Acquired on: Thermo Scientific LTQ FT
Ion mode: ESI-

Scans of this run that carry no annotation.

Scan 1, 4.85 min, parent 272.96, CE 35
114.90   49
158.93   999
159.95   131
198.88   22
228.87   250
229.88   61

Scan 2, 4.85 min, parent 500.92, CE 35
158.97   24
272.89   448
273.90   98
386.75   999
387.84   368

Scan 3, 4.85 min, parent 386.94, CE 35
272.84   999
273.84   256

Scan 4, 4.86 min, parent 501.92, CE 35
272.91   470
273.94   128
274.89   92
386.78   999
387.71   385
388.84   373

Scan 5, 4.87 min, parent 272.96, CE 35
114.92   48
158.84   999
159.89   134
228.86   237
230.00   69

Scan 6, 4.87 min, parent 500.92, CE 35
158.95   24
272.85   381
273.94   91
384.90   27
386.78   999
387.86   360

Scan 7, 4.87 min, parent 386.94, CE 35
272.83   999
273.91   262

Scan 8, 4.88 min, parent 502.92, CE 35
158.96   32
272.90   526
273.90   134
275.00   135
275.98   22
386.78   999
387.75   490
388.74   513
389.85   141

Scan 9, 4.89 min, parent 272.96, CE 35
114.98   46
158.86   999
159.94   132
228.85   205
229.94   73

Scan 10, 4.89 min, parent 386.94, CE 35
272.87   999
273.87   273

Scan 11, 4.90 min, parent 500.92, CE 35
159.00   22
272.84   414
273.96   96
384.92   42
386.78   999
387.77   374

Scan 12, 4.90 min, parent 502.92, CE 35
158.94   28
272.87   495
273.89   138
274.88   136
275.81   25
386.82   999
387.83   454
388.81   445
389.80   106

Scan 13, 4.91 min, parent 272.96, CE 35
114.90   49
158.88   999
159.88   145
228.77   235
229.83   71

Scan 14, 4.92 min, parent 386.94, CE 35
272.82   999
273.87   253

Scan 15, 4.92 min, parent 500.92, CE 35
158.97   26
272.85   424
273.93   98
384.95   73
386.74   999
387.82   385
454.73   23
480.85   32

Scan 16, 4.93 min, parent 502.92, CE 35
158.99   30
272.86   472
273.86   137
274.84   142
386.77   999
387.76   413
388.77   431
389.84   99
482.94   26

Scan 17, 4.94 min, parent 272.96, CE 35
115.02   42
158.94   999
159.96   146
228.79   242
229.94   68

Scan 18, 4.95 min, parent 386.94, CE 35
271.01   23
272.89   999
273.98   229

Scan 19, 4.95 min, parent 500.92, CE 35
272.86   375
273.95   95
384.88   77
386.14   101
386.85   999
387.79   398
454.84   59
480.80   94
481.84   46
482.85   47

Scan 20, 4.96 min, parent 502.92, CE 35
272.91   459
273.91   138
274.94   116
386.79   999
387.84   415
388.81   420
389.90   123
454.92   35
456.86   40
482.78   56

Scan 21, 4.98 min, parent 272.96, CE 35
114.96   42
158.88   999
159.94   141
228.17   25
228.85   202
229.90   78

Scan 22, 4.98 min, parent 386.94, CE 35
272.89   999
273.96   239
340.90   34

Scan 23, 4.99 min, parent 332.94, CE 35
142.86   29
218.86   40
274.84   999
275.84   204
286.71   31
288.94   36

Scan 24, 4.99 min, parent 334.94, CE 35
142.97   27
220.98   37
274.91   30
275.87   286
276.83   999
277.92   204
290.78   37
306.91   27

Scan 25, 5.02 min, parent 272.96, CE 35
114.89   39
158.87   999
159.97   176
228.13   39
228.83   250
229.78   73

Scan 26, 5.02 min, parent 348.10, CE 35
207.01   933
208.09   50
278.96   57
280.94   26
290.89   401
300.96   36
302.98   29
304.03   999
305.06   93
328.99   23

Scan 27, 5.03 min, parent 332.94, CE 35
142.95   32
218.96   35
264.96   28
274.83   999
275.93   201
286.81   22
288.79   35
304.83   29

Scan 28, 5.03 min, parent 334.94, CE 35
143.03   23
220.95   30
274.88   36
275.88   274
276.85   999
277.85   189
287.94   22
288.88   22
290.94   44
306.95   33

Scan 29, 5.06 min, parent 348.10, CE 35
206.95   934
208.00   36
213.02   30
278.78   43
281.00   27
290.79   310
300.96   54
304.01   999
305.11   69
328.95   27

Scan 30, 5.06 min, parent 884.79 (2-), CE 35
646.90   180
736.30   209
737.22   167
788.10   999
810.93   800
814.37   184
818.08   167
837.83   318
838.49   394
861.36   648

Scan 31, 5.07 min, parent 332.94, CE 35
142.92   25
218.89   41
264.96   48
274.86   999
275.92   208
286.13   40
286.94   28
288.81   31
313.99   24
315.12   24

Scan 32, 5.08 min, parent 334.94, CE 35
215.06   27
220.87   37
267.00   25
274.90   27
275.88   278
276.88   999
277.91   197
287.84   24
289.88   32
290.85   47

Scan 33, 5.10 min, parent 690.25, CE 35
475.09   21
502.84   22
644.05   999

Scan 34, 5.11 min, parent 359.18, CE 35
144.99   236
240.05   63
289.94   39
290.96   94
296.10   120
297.18   39
313.12   999
314.12   351
330.95   493
331.98   135

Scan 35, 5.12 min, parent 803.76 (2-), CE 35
589.20   511
636.10   204
657.11   324
657.90   317
730.12   309
733.76   246
756.06   701
757.06   765
758.22   197
780.09   999

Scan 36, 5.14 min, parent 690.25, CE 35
644.07   999

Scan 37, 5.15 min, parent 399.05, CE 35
153.00   72
153.98   83
170.99   999
227.03   99
244.96   364
306.99   182
331.05   46
339.96   125
351.97   74
352.98   84

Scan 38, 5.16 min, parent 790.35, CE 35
340.91   31
502.89   52
642.51   28
644.06   999
742.89   33
743.94   26

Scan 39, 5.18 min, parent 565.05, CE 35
210.93   24
322.99   999
324.02   82
403.04   22

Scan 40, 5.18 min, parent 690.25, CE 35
515.96   75
644.04   999

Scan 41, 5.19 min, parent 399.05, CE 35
153.97   79
170.89   999
227.01   84
245.01   419
301.06   111
306.94   216
331.05   88
340.02   179
352.22   111
353.16   122

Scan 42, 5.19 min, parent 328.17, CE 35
153.99   999
173.10   45
259.04   85

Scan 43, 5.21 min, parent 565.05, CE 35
211.09   28
322.93   999
324.04   103
402.91   22

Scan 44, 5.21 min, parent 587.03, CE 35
241.04   71
312.96   78
323.03   999
324.09   103
343.00   129
425.02   701
425.90   72
466.88   422
543.92   203
568.92   270

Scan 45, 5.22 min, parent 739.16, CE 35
564.84   999
591.64   20
602.89   36
648.26   22
691.57   77
692.70   117
693.73   25

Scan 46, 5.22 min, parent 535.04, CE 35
323.04   999
323.95   103
361.01   26
403.00   35

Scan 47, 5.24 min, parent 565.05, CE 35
211.03   21
322.92   999
323.97   93
402.97   22

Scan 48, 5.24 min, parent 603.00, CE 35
322.94   999
324.02   106
359.03   48
376.90   51
440.87   346
469.91   59
482.88   263
559.93   550
560.92   88
584.87   216

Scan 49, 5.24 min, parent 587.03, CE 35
241.09   72
312.98   62
322.98   999
324.10   93
342.85   133
406.94   63
424.91   606
466.92   321
543.98   175
568.90   279

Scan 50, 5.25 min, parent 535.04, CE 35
322.98   999
324.07   100
402.92   36

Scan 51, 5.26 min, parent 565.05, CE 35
210.89   20
322.94   999
323.90   92
402.98   23

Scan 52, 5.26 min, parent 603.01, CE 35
323.01   999
324.06   96
376.92   52
440.94   340
469.91   83
482.92   254
518.45   90
559.87   507
560.97   84
584.95   235

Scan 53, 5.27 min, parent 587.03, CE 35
322.92   999
324.05   101
342.96   140
424.92   500
425.92   89
466.93   301
502.65   90
539.65   88
543.90   237
568.87   268

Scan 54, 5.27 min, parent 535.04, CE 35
322.96   999
324.04   93
402.92   29
449.57   21
450.52   86

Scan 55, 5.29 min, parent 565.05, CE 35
210.93   28
322.98   999
324.00   90

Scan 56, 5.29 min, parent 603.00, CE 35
322.93   999
440.83   300
446.71   97
466.63   270
468.56   129
482.91   302
518.53   299
559.94   504
561.02   106
584.91   213

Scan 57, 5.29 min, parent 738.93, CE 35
323.02   107
458.87   38
564.67   51
582.48   33
602.81   999
603.94   178
604.68   41
652.34   38
654.44   57
691.63   98

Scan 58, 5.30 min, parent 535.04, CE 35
322.96   999
324.08   51
403.03   28
450.03   25
450.70   171

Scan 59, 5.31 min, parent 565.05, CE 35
211.06   24
322.95   999
323.96   99
385.08   21
402.98   31
428.71   54
482.66   20

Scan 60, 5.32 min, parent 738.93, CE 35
323.05   77
458.90   35
564.55   88
582.67   54
602.77   999
604.22   284
652.47   53
653.59   34
654.40   98
691.43   48
